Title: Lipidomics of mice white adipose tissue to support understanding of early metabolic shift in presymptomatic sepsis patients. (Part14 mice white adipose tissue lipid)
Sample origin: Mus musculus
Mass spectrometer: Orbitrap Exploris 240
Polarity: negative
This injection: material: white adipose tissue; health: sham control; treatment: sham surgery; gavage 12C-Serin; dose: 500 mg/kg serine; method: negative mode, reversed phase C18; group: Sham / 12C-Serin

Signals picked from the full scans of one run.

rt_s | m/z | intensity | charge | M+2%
202 | 1372.139 | 2.7e5 | 1 | 106
203 | 816.020 | 5.4e5 | 1 | 59
203 | 681.085 | 4.5e5 | - | -
204 | 1336.159 | 3.5e5 | 1 | -
204 | 219.845 | 2.8e5 | - | -
205 | 206.973 | 1.3e6 | - | -
205 | 661.135 | 1.2e6 | - | -
205 | 805.175 | 3.4e5 | 1 | 64
206 | 640.036 | 1.4e6 | 1 | 62
206 | 630.007 | 1.2e6 | 1 | 82
206 | 634.002 | 3.7e5 | - | -
206 | 773.971 | 3.5e5 | 1 | 67
206 | 210.950 | 2.9e5 | - | -
206 | 621.111 | 2.8e6 | 1 | 29
206 | 650.065 | 4.8e5 | 1 | -
206 | 619.978 | 2.7e5 | - | -
207 | 755.077 | 1.0e6 | - | -
207 | 645.130 | 7.6e5 | 1 | -
208 | 297.047 | 3.0e6 | 1 | 17
208 | 750.022 | 2.5e6 | - | -
208 | 1274.197 | 1.5e6 | 1 | -
208 | 373.045 | 1.3e6 | 1 | -
208 | 771.111 | 4.2e5 | - | -
208 | 519.103 | 4.0e5 | - | -
208 | 752.021 | 3.2e5 | - | -
208 | 447.063 | 3.1e5 | - | -
208 | 740.992 | 1.7e6 | - | -
208 | 1027.161 | 7.1e5 | - | -
208 | 796.009 | 6.2e5 | 1 | 49
208 | 670.117 | 5.9e5 | - | -
208 | 1247.231 | 5.8e5 | - | -
208 | 662.135 | 5.5e5 | - | -
208 | 702.026 | 5.4e5 | - | -
208 | 201.071 | 5.2e5 | - | -
208 | 581.048 | 5.1e5 | - | -
208 | 1099.200 | 4.1e5 | - | -
208 | 495.049 | 4.1e5 | - | -
208 | 795.088 | 4.1e5 | - | -
208 | 683.135 | 3.9e5 | 1 | 81
208 | 704.027 | 3.6e5 | - | -
